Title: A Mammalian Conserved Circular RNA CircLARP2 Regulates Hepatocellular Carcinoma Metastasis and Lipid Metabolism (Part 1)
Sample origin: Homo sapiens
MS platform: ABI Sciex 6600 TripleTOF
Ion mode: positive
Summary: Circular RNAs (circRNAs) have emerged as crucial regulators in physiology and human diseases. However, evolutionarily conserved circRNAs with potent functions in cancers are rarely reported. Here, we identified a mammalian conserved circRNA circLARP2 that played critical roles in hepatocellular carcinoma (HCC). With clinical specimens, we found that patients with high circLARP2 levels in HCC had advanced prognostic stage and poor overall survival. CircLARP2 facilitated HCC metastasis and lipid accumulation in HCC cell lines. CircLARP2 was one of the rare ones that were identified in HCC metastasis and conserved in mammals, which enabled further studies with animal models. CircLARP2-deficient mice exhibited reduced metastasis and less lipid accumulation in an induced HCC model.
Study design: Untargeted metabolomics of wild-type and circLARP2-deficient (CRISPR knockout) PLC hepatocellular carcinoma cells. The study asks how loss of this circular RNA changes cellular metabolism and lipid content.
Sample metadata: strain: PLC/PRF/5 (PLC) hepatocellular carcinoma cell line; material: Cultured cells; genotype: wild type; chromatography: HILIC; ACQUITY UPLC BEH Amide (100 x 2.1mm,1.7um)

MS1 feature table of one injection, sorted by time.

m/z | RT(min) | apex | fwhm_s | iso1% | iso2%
459.213 | 1.52 | 7.1e6 | 7 | 30 | 6
566.321 | 1.52 | 2.8e6 | 7 | 33 | -
511.251 | 1.52 | 2.8e6 | 6 | 39 | -
314.341 | 1.52 | 2.2e6 | 7 | 22 | -
360.346 | 1.52 | 1.7e6 | 6 | - | -
466.315 | 1.53 | 2.0e7 | 7 | 27 | -
495.257 | 1.53 | 1.0e7 | 7 | 32 | 6
298.273 | 1.53 | 5.4e6 | 12 | 18 | -
310.158 | 1.53 | 4.9e6 | 6 | 25 | -
273.090 | 1.53 | 4.0e6 | 6 | 24 | -
452.276 | 1.53 | 2.0e6 | 7 | - | -
339.289 | 1.53 | 1.8e6 | 16 | 21 | -
332.330 | 1.55 | 6.9e6 | 8 | 27 | -
398.362 | 1.55 | 3.4e6 | 8 | 27 | -
634.451 | 1.55 | 3.2e6 | 8 | 35 | -
678.477 | 1.55 | 2.8e6 | 7 | 40 | 11
722.503 | 1.55 | 2.4e6 | 7 | 47 | 17
425.213 | 1.55 | 1.9e6 | 7 | 22 | -
598.349 | 1.55 | 1.8e6 | 8 | 29 | -
570.354 | 1.56 | 1.8e7 | 8 | 34 | 8
532.354 | 1.56 | 1.0e7 | 8 | 36 | 7
502.292 | 1.56 | 7.6e6 | 8 | 30 | -
530.287 | 1.56 | 2.7e6 | 8 | 33 | -
520.339 | 1.58 | 1.7e7 | 9 | 29 | 5
386.326 | 1.58 | 5.9e6 | 9 | 23 | -
592.336 | 1.58 | 1.8e6 | 8 | 35 | 13
548.334 | 1.58 | 1.7e6 | 8 | - | -
542.321 | 1.58 | 1.7e6 | 10 | 26 | -
354.336 | 1.60 | 9.7e6 | 10 | 25 | 4
343.331 | 1.60 | 4.2e6 | 10 | 21 | -
284.294 | 1.60 | 3.3e6 | 8 | 21 | -
482.324 | 1.60 | 3.1e6 | 10 | 32 | -
590.425 | 1.60 | 2.6e6 | 9 | 37 | -
424.341 | 1.60 | 2.0e6 | 10 | 24 | -
280.263 | 1.61 | 4.1e6 | 9 | - | -
546.399 | 1.65 | 2.5e6 | 9 | 35 | -
528.308 | 1.65 | 1.8e6 | 15 | 37 | -
508.339 | 1.68 | 9.1e6 | 9 | 28 | 6
412.341 | 1.68 | 3.9e6 | 9 | 23 | -
462.414 | 1.68 | 2.6e6 | 8 | 27 | -
668.412 | 1.68 | 2.3e6 | 9 | 32 | 31
502.373 | 1.68 | 2.2e6 | 8 | 26 | -
418.388 | 1.73 | 2.5e7 | 8 | 27 | 3
300.289 | 1.73 | 1.5e7 | 7 | 20 | -
281.294 | 1.73 | 1.1e7 | 7 | - | -
546.354 | 1.73 | 9.2e6 | 10 | 35 | -
466.329 | 1.73 | 5.7e6 | 9 | 28 | -
624.386 | 1.73 | 2.3e6 | 8 | 35 | 29
332.315 | 1.73 | 2.2e6 | 8 | - | -
264.268 | 1.73 | 2.0e6 | 8 | - | -
396.344 | 1.74 | 8.7e6 | 7 | 27 | -
440.370 | 1.74 | 3.3e6 | 7 | 23 | -
252.268 | 1.74 | 2.8e6 | 9 | 21 | -
580.360 | 1.74 | 2.5e6 | 11 | 25 | 34
688.519 | 1.74 | 2.1e6 | 13 | - | -
375.321 | 1.74 | 1.9e6 | 12 | - | -
706.560 | 1.77 | 2.8e6 | 3 | - | -
443.218 | 1.79 | 3.6e6 | 8 | - | -
495.257 | 1.79 | 3.3e6 | 9 | - | -
644.493 | 1.79 | 2.4e6 | 10 | 45 | -
494.383 | 1.79 | 2.0e6 | 9 | - | -
427.244 | 1.80 | 1.7e7 | 9 | 32 | -
835.531 | 1.80 | 1.2e7 | 8 | 56 | -
312.325 | 1.80 | 6.5e6 | 10 | 20 | -
422.289 | 1.80 | 5.8e6 | 8 | 31 | -
508.398 | 1.80 | 3.0e6 | 9 | 50 | -
492.366 | 1.80 | 1.7e6 | 8 | - | -
424.304 | 1.81 | 1.5e7 | 8 | 25 | -
480.367 | 1.81 | 6.7e6 | 8 | 35 | -
209.080 | 1.81 | 5.9e6 | 9 | 16 | -
405.262 | 1.81 | 3.9e6 | 8 | 26 | -
600.467 | 1.81 | 2.7e6 | 12 | - | -
466.386 | 1.81 | 2.0e6 | 5 | - | -
559.217 | 1.81 | 1.8e6 | 12 | - | -
536.334 | 1.83 | 1.9e6 | 12 | 41 | -
398.261 | 1.84 | 5.8e6 | 8 | 26 | -
342.372 | 1.84 | 3.5e6 | 9 | - | -
529.326 | 1.84 | 3.3e6 | 8 | - | -
558.378 | 1.84 | 3.0e6 | 8 | - | -
341.268 | 1.84 | 1.9e6 | 11 | - | -
507.271 | 1.86 | 2.9e7 | 11 | 35 | 7
502.315 | 1.86 | 2.2e7 | 8 | 34 | 7
523.244 | 1.86 | 1.8e7 | 9 | 33 | 9
444.404 | 1.86 | 7.9e6 | 9 | 32 | -
524.334 | 1.86 | 6.2e6 | 9 | 27 | -
337.200 | 1.86 | 3.3e6 | 9 | - | -
556.441 | 1.86 | 3.2e6 | 12 | 39 | -
580.290 | 1.86 | 3.0e6 | 7 | - | -
422.359 | 1.86 | 2.5e6 | 9 | - | -
338.341 | 1.86 | 2.3e6 | 15 | - | -
913.541 | 1.86 | 2.2e6 | 14 | 75 | -
343.331 | 1.86 | 2.1e6 | 8 | - | -
478.328 | 1.86 | 2.1e6 | 8 | - | -
459.247 | 1.86 | 1.9e6 | 7 | - | -
837.537 | 1.86 | 1.9e6 | 15 | - | -
518.321 | 1.88 | 1.6e7 | 8 | 28 | -
572.370 | 1.89 | 1.9e6 | 10 | - | -
372.289 | 1.90 | 4.4e6 | 7 | 29 | -
284.294 | 1.90 | 3.3e6 | 8 | 17 | -
512.415 | 1.90 | 2.7e6 | 14 | - | -
534.294 | 1.90 | 1.8e6 | 5 | - | -
286.310 | 1.92 | 1.0e7 | 9 | 19 | -
550.349 | 1.95 | 1.5e7 | 8 | 32 | -
279.158 | 1.95 | 8.4e6 | 8 | 20 | -
544.336 | 1.96 | 2.3e7 | 11 | 33 | 5
339.289 | 1.96 | 4.1e6 | 12 | - | -
270.315 | 1.96 | 3.4e6 | 8 | - | -
560.310 | 1.96 | 2.2e6 | 9 | 35 | -
468.389 | 1.98 | 2.6e6 | 10 | - | -
702.534 | 1.98 | 2.3e6 | 9 | 50 | -
833.515 | 1.98 | 2.1e6 | 4 | - | -
313.273 | 1.98 | 1.7e6 | 14 | - | -
422.289 | 1.99 | 1.4e7 | 8 | 30 | -
478.352 | 1.99 | 8.4e6 | 7 | 25 | -
454.292 | 1.99 | 6.7e6 | 8 | 21 | -
506.383 | 1.99 | 5.5e6 | 7 | 33 | -
346.331 | 1.99 | 4.0e6 | 9 | - | -
658.508 | 1.99 | 4.0e6 | 8 | 33 | -
504.344 | 1.99 | 2.2e6 | 9 | - | -
612.323 | 1.99 | 1.9e6 | 14 | - | -
550.445 | 1.99 | 1.9e6 | 7 | - | -
628.288 | 1.99 | 1.8e6 | 9 | - | -
449.300 | 1.99 | 1.8e6 | 7 | - | -
485.264 | 2.00 | 2.6e6 | 8 | - | -
606.307 | 2.00 | 2.5e6 | 9 | 37 | -
443.218 | 2.02 | 7.3e6 | 8 | 22 | -
492.368 | 2.02 | 2.7e6 | 8 | 36 | -
424.362 | 2.02 | 1.9e6 | 8 | - | -
428.248 | 2.03 | 7.6e6 | 8 | - | -
336.325 | 2.03 | 3.3e6 | 9 | 26 | -
312.325 | 2.05 | 3.9e6 | 15 | 19 | -
434.338 | 2.05 | 3.9e6 | 14 | - | -
614.483 | 2.05 | 3.4e6 | 11 | 40 | 11
376.318 | 2.05 | 2.9e6 | 9 | - | -
354.199 | 2.05 | 2.9e6 | 8 | 28 | -
411.357 | 2.05 | 2.7e6 | 8 | - | -
503.341 | 2.05 | 1.8e6 | 8 | - | -
480.308 | 2.06 | 1.4e7 | 9 | 26 | 5
414.357 | 2.06 | 3.4e6 | 12 | 27 | -
508.302 | 2.06 | 3.4e6 | 8 | 27 | -
502.290 | 2.06 | 3.1e6 | 10 | 26 | -
352.320 | 2.06 | 2.6e6 | 10 | 20 | -
367.284 | 2.06 | 2.4e6 | 8 | 25 | -
363.098 | 2.06 | 1.8e6 | 7 | 25 | -
524.271 | 2.09 | 2.2e6 | 9 | - | -
360.362 | 2.11 | 1.2e7 | 9 | 26 | 4
570.457 | 2.11 | 3.2e6 | 10 | 34 | -
502.326 | 2.11 | 2.2e6 | 8 | 15 | -
529.356 | 2.13 | 1.4e7 | 9 | 28 | -
408.293 | 2.13 | 2.2e6 | 10 | 24 | -
498.202 | 2.13 | 1.9e6 | 7 | 28 | -
372.346 | 2.13 | 1.8e6 | 10 | 26 | -
666.433 | 2.14 | 4.6e6 | 9 | 37 | 12
526.431 | 2.14 | 3.0e6 | 11 | 39 | -
836.535 | 2.14 | 2.9e6 | 6 | - | -
548.370 | 2.14 | 2.2e6 | 13 | 36 | -
389.268 | 2.16 | 1.9e7 | 10 | 27 | 3
398.262 | 2.18 | 2.7e6 | 9 | - | -
328.320 | 2.18 | 2.1e6 | 8 | 24 | -
506.360 | 2.22 | 9.3e6 | 10 | 28 | -
302.245 | 2.22 | 8.8e6 | 8 | 22 | 2
263.236 | 2.22 | 8.2e6 | 7 | 20 | -
364.215 | 2.22 | 6.3e6 | 8 | 24 | -
482.360 | 2.22 | 5.1e6 | 9 | 26 | 5
510.355 | 2.22 | 3.5e6 | 16 | - | -
245.226 | 2.22 | 2.8e6 | 7 | 23 | -
559.519 | 2.22 | 2.7e6 | 5 | 40 | -
482.404 | 2.22 | 2.2e6 | 11 | 29 | -
438.297 | 2.24 | 1.3e7 | 8 | 24 | 4
460.279 | 2.26 | 2.5e6 | 8 | 22 | -
482.261 | 2.26 | 1.9e6 | 9 | 25 | -
508.376 | 2.33 | 2.9e6 | 9 | 32 | 7
464.313 | 2.36 | 4.4e6 | 9 | 25 | 6
650.438 | 2.43 | 4.3e6 | 14 | 39 | 10
428.218 | 2.43 | 3.1e6 | 11 | - | -
429.226 | 2.43 | 2.8e6 | 9 | - | -
446.420 | 2.45 | 5.4e6 | 9 | 29 | 6
226.146 | 2.45 | 4.0e6 | 9 | 15 | -
430.234 | 2.45 | 3.9e6 | 9 | 28 | 9
534.451 | 2.45 | 2.9e6 | 9 | 38 | 7
309.326 | 2.46 | 4.1e6 | 8 | 24 | -
354.336 | 2.48 | 2.8e6 | 11 | 24 | -
424.375 | 2.48 | 2.0e6 | 9 | 28 | -
676.454 | 2.50 | 1.7e6 | 14 | 43 | -
300.289 | 2.57 | 3.6e6 | 9 | 21 | -
415.042 | 2.59 | 1.1e7 | 9 | 18 | 62
288.921 | 2.59 | 2.2e6 | 56 | 7 | -
387.267 | 2.61 | 9.8e6 | 9 | 23 | 2
428.373 | 2.64 | 6.5e6 | 9 | 26 | 4
737.454 | 2.64 | 3.6e6 | 12 | 57 | 15
330.245 | 2.64 | 2.4e6 | 10 | 22 | 6
308.043 | 2.64 | 1.7e6 | 9 | 12 | 44
546.352 | 2.68 | 4.5e6 | 8 | 32 | 6
427.302 | 2.68 | 2.8e6 | 6 | 23 | -
326.305 | 2.69 | 6.0e6 | 8 | 21 | 3
376.318 | 2.73 | 6.6e6 | 7 | 24 | 2
314.341 | 2.73 | 3.4e6 | 11 | 27 | -
413.282 | 2.73 | 2.8e6 | 11 | 21 | 3
348.287 | 2.73 | 2.6e6 | 5 | 20 | -
489.260 | 2.73 | 1.9e6 | 8 | 30 | -
550.386 | 2.80 | 5.7e6 | 11 | 30 | 6
297.290 | 2.80 | 3.4e6 | 8 | 19 | -
381.242 | 2.80 | 2.7e6 | 9 | 20 | -
436.354 | 2.80 | 1.7e6 | 19 | 25 | -
298.346 | 2.82 | 2.4e6 | 9 | 24 | -
504.305 | 2.83 | 1.7e6 | 10 | 27 | -
482.323 | 2.89 | 9.2e6 | 10 | 27 | 4
284.331 | 2.89 | 1.8e6 | 8 | 20 | -
928.773 | 2.92 | 2.3e6 | 7 | 62 | 23
647.502 | 2.93 | 1.7e7 | 8 | 46 | 10
366.231 | 2.93 | 1.5e7 | 8 | 22 | 4
407.257 | 2.93 | 1.5e7 | 8 | 24 | 4
426.288 | 2.93 | 5.2e6 | 9 | 29 | -
441.888 | 2.93 | 3.3e6 | 6 | 61 | -
637.473 | 2.93 | 3.2e6 | 7 | 42 | 29
282.221 | 2.93 | 3.0e6 | 8 | 23 | -
722.524 | 2.93 | 2.0e6 | 7 | 44 | -
631.525 | 2.93 | 1.9e6 | 7 | - | -
723.159 | 2.93 | 1.8e6 | 7 | 119 | -
265.252 | 2.95 | 1.4e7 | 9 | 19 | -
247.241 | 2.95 | 6.9e6 | 8 | 18 | -
582.523 | 2.95 | 6.0e6 | 7 | 91 | -
270.315 | 2.95 | 3.1e6 | 9 | 23 | -
361.252 | 2.95 | 2.4e6 | 8 | 20 | -
660.402 | 2.95 | 2.2e6 | 8 | 34 | 10
304.260 | 2.97 | 2.5e7 | 9 | 22 | 2
585.532 | 2.97 | 2.9e6 | 8 | 29 | -
226.216 | 2.97 | 2.0e6 | 9 | 19 | -
240.232 | 2.97 | 1.8e6 | 8 | 21 | -
696.507 | 3.02 | 1.8e6 | 6 | 42 | -
388.393 | 3.06 | 2.4e7 | 10 | 31 | 4
508.375 | 3.06 | 1.0e7 | 12 | 29 | 6
397.292 | 3.06 | 9.3e6 | 8 | 23 | 4
353.266 | 3.06 | 2.7e6 | 10 | 23 | -
408.308 | 3.07 | 2.8e6 | 9 | 29 | -
228.195 | 3.09 | 3.2e6 | 10 | 13 | -
431.384 | 3.11 | 7.5e6 | 9 | 26 | 4
411.308 | 3.28 | 2.0e6 | 11 | 23 | -
466.329 | 3.34 | 5.5e6 | 10 | 26 | 4
431.384 | 3.41 | 6.4e6 | 10 | 27 | 4
228.196 | 3.41 | 2.7e6 | 10 | 14 | -
411.250 | 3.75 | 1.7e6 | 19 | 25 | -
328.321 | 3.82 | 3.0e6 | 9 | 23 | 3
552.402 | 4.02 | 1.7e6 | 11 | 32 | 7
284.294 | 4.14 | 1.3e7 | 9 | 21 | 2
310.310 | 4.31 | 2.4e6 | 12 | 25 | 3
443.267 | 4.56 | 1.9e6 | 10 | 20 | -
558.436 | 4.57 | 7.0e6 | 12 | 38 | 10
425.323 | 4.57 | 5.6e6 | 7 | 25 | 4
381.297 | 4.57 | 4.6e6 | 9 | 23 | -
485.503 | 4.61 | 3.5e6 | 11 | 37 | 8
423.336 | 4.61 | 1.8e6 | 8 | 31 | -
536.406 | 4.63 | 2.1e6 | 14 | 35 | -
429.239 | 4.70 | 2.8e7 | 11 | 28 | 6
464.372 | 4.70 | 5.0e6 | 10 | 33 | -
543.223 | 4.70 | 4.3e6 | 11 | 44 | -
456.298 | 4.70 | 2.5e6 | 10 | - | -
478.388 | 4.70 | 2.5e6 | 10 | - | -
865.511 | 4.70 | 1.9e6 | 6 | 88 | -
256.263 | 4.70 | 1.9e6 | 15 | - | -
301.140 | 4.70 | 1.8e6 | 11 | - | -
611.210 | 4.70 | 1.8e6 | 10 | - | -
516.262 | 4.71 | 2.8e6 | 10 | 35 | -
209.080 | 4.73 | 7.7e6 | 8 | 12 | -
279.158 | 4.73 | 4.3e6 | 9 | 29 | -
288.921 | 4.73 | 3.3e6 | 271 | - | -
492.403 | 4.74 | 3.9e6 | 10 | - | -
535.293 | 4.74 | 1.8e6 | 9 | 49 | -
456.440 | 4.81 | 1.1e7 | 10 | 35 | 7
449.352 | 4.90 | 3.3e6 | 10 | 34 | 5
494.360 | 5.02 | 4.0e6 | 12 | 30 | 5
539.073 | 5.26 | 3.5e6 | 11 | 37 | 55
471.104 | 5.37 | 1.3e7 | 9 | 25 | 60
473.317 | 5.38 | 7.0e6 | 10 | 31 | 6
518.375 | 5.38 | 2.9e6 | 10 | 40 | 7
606.448 | 5.96 | 3.3e6 | 14 | 36 | 7
615.367 | 6.08 | 2.7e6 | 10 | 39 | 9
660.425 | 6.10 | 2.6e6 | 10 | 44 | 11
312.325 | 6.17 | 2.4e6 | 7 | 20 | -
385.273 | 6.20 | 5.2e6 | 12 | 29 | -
697.657 | 6.20 | 3.2e6 | 10 | 41 | 17
321.314 | 6.22 | 1.4e7 | 8 | 26 | 3
303.304 | 6.22 | 3.9e6 | 8 | 30 | -
422.293 | 6.24 | 6.4e6 | 8 | 24 | -
759.627 | 6.24 | 4.1e6 | 8 | 64 | 13
482.351 | 6.24 | 2.6e6 | 8 | - | -
490.280 | 6.24 | 2.2e6 | 10 | 30 | -
889.497 | 6.24 | 2.1e6 | 15 | 65 | 24
463.320 | 6.25 | 3.8e6 | 10 | - | -
849.504 | 6.27 | 2.7e6 | 8 | 58 | -
722.531 | 6.27 | 2.4e6 | 9 | 44 | -
867.515 | 6.27 | 2.0e6 | 9 | 64 | 19
884.541 | 6.27 | 1.8e6 | 12 | - | -
647.511 | 6.29 | 3.3e6 | 9 | 34 | -
528.498 | 6.29 | 1.9e6 | 9 | 35 | -
586.467 | 6.45 | 2.5e6 | 8 | 44 | 12
650.474 | 6.48 | 1.8e6 | 11 | 39 | 11
513.535 | 6.50 | 2.7e6 | 10 | 39 | 6
673.527 | 6.54 | 3.9e6 | 10 | 44 | 11
451.367 | 6.56 | 2.1e6 | 9 | 31 | 5
484.471 | 6.59 | 2.2e7 | 9 | 34 | 6
962.670 | 6.61 | 5.8e6 | 6 | 66 | 19
955.568 | 6.61 | 4.5e6 | 6 | 66 | 27
939.594 | 6.61 | 3.9e6 | 6 | 68 | 21
934.638 | 6.61 | 3.9e6 | 6 | 63 | 22
676.490 | 6.77 | 3.5e6 | 12 | 40 | 10
484.472 | 6.79 | 8.0e6 | 8 | 30 | 6
566.453 | 6.79 | 1.8e6 | 12 | 35 | 8
344.294 | 6.84 | 4.7e6 | 8 | 24 | 3
661.527 | 7.09 | 5.1e6 | 9 | 40 | 10
776.578 | 7.15 | 1.6e7 | 8 | 50 | 13
798.561 | 7.15 | 2.7e6 | 9 | 52 | 18
615.367 | 7.15 | 1.9e6 | 31 | - | -
780.537 | 7.22 | 3.1e6 | 10 | 50 | 10
719.568 | 7.23 | 4.5e6 | 9 | 47 | 12
736.525 | 7.25 | 3.5e6 | 10 | 48 | 12
752.521 | 7.32 | 1.1e7 | 9 | 47 | 14
687.542 | 7.32 | 2.8e6 | 11 | 43 | 10
636.495 | 7.32 | 1.7e6 | 11 | 36 | 9
1372.793 | 7.36 | 4.4e6 | 7 | 79 | 28
1394.775 | 7.36 | 2.4e6 | 7 | 69 | 30
691.537 | 7.38 | 3.4e6 | 7 | 45 | 8
597.486 | 7.38 | 2.6e6 | 8 | 43 | 10
556.529 | 7.48 | 6.8e6 | 6 | 37 | 8
780.538 | 7.50 | 8.8e6 | 9 | 37 | 9
623.502 | 7.50 | 7.0e6 | 10 | 47 | 11
800.518 | 7.50 | 2.9e6 | 8 | 41 | 35
905.513 | 7.50 | 2.7e6 | 10 | 48 | 20
512.466 | 7.50 | 2.4e6 | 10 | 32 | -
700.490 | 7.50 | 1.9e6 | 11 | 38 | -
865.494 | 7.52 | 2.1e6 | 19 | - | -
634.479 | 7.57 | 5.4e6 | 10 | 41 | -
662.510 | 7.57 | 4.2e6 | 12 | 38 | 10
608.463 | 7.59 | 1.1e7 | 8 | 32 | 7
690.505 | 7.59 | 4.1e6 | 18 | - | -
1338.787 | 7.61 | 5.7e6 | 6 | 73 | 37
1018.626 | 7.61 | 5.4e6 | 7 | 63 | 22
1401.855 | 7.61 | 4.6e6 | 6 | 77 | 31
739.534 | 7.61 | 4.0e6 | 7 | 40 | -
1373.823 | 7.61 | 4.0e6 | 8 | 77 | 28
1400.760 | 7.61 | 3.4e6 | 8 | 80 | 44
1394.748 | 7.61 | 3.4e6 | 8 | 72 | 49
996.644 | 7.61 | 3.0e6 | 7 | 57 | 19
717.552 | 7.62 | 2.3e7 | 7 | 43 | 10
339.289 | 7.62 | 1.2e7 | 13 | 21 | 3
712.525 | 7.62 | 6.2e6 | 7 | 36 | 8
819.285 | 7.62 | 2.0e6 | 6 | 36 | -
866.588 | 7.64 | 3.4e6 | 15 | 54 | 17
726.505 | 7.66 | 2.4e6 | 9 | 39 | -
750.562 | 7.67 | 6.9e6 | 8 | 47 | 11
843.512 | 7.67 | 5.2e6 | 18 | 51 | 16
821.530 | 7.67 | 2.8e6 | 20 | - | -
838.557 | 7.67 | 2.5e6 | 19 | 58 | 27
878.567 | 7.69 | 8.7e6 | 8 | 58 | 20
385.273 | 7.69 | 5.3e6 | 19 | 29 | -
442.353 | 7.69 | 1.7e6 | 6 | 36 | -
611.502 | 7.71 | 2.3e6 | 8 | 41 | -
1085.669 | 7.74 | 2.6e6 | 7 | 62 | -
1145.659 | 7.74 | 2.2e6 | 6 | 62 | 25
1197.681 | 7.74 | 2.2e6 | 6 | 75 | -
1153.718 | 7.76 | 1.3e7 | 7 | 67 | 22
702.503 | 7.76 | 1.1e7 | 20 | 43 | -
1175.700 | 7.76 | 8.9e6 | 6 | 69 | 27
520.508 | 7.76 | 6.2e6 | 8 | 37 | -
803.520 | 7.76 | 3.7e6 | 11 | 29 | -
682.559 | 7.76 | 3.7e6 | 8 | 38 | -
1135.708 | 7.76 | 3.0e6 | 7 | 68 | 24
264.268 | 7.76 | 2.7e6 | 9 | 21 | -
1023.663 | 7.79 | 2.1e6 | 9 | - | -
827.480 | 7.79 | 2.0e6 | 11 | - | -
785.509 | 7.79 | 1.8e6 | 8 | - | -
556.529 | 7.81 | 1.9e7 | 8 | 40 | 9
713.497 | 7.81 | 1.0e7 | 8 | 44 | 16
638.450 | 7.81 | 6.7e6 | 9 | 36 | -
765.510 | 7.81 | 6.3e6 | 8 | 27 | -
759.494 | 7.81 | 4.2e6 | 9 | 51 | -
1044.641 | 7.81 | 4.2e6 | 9 | 68 | -
1034.790 | 7.81 | 1.7e6 | 5 | 99 | -
1372.059 | 7.82 | 8.4e6 | 5 | 80 | 32
1350.077 | 7.82 | 4.5e6 | 5 | 74 | 39
736.489 | 7.82 | 3.4e6 | 9 | 62 | -
657.531 | 7.82 | 3.4e6 | 8 | 46 | -
688.525 | 7.82 | 2.8e6 | 10 | 40 | -
694.515 | 7.82 | 2.7e6 | 6 | 80 | -
518.492 | 7.82 | 1.8e6 | 9 | 40 | -
340.357 | 7.84 | 3.6e6 | 8 | 25 | -
366.372 | 7.84 | 3.3e6 | 7 | 23 | -
1022.661 | 7.84 | 3.2e6 | 8 | - | -
722.534 | 7.86 | 3.3e6 | 9 | - | -
800.518 | 7.87 | 2.0e7 | 7 | 49 | 13
729.524 | 7.87 | 1.1e7 | 16 | - | -
776.577 | 7.87 | 8.1e6 | 8 | 51 | -
750.502 | 7.87 | 3.4e6 | 8 | 43 | -
816.492 | 7.87 | 2.6e6 | 10 | 46 | -
868.505 | 7.87 | 2.2e6 | 7 | 53 | -
794.552 | 7.87 | 2.1e6 | 9 | - | -
900.557 | 7.87 | 2.1e6 | 7 | - | -
798.560 | 7.87 | 2.0e6 | 9 | 42 | -
623.502 | 7.89 | 1.1e7 | 7 | 41 | -
1375.023 | 7.89 | 2.5e6 | 7 | 119 | -
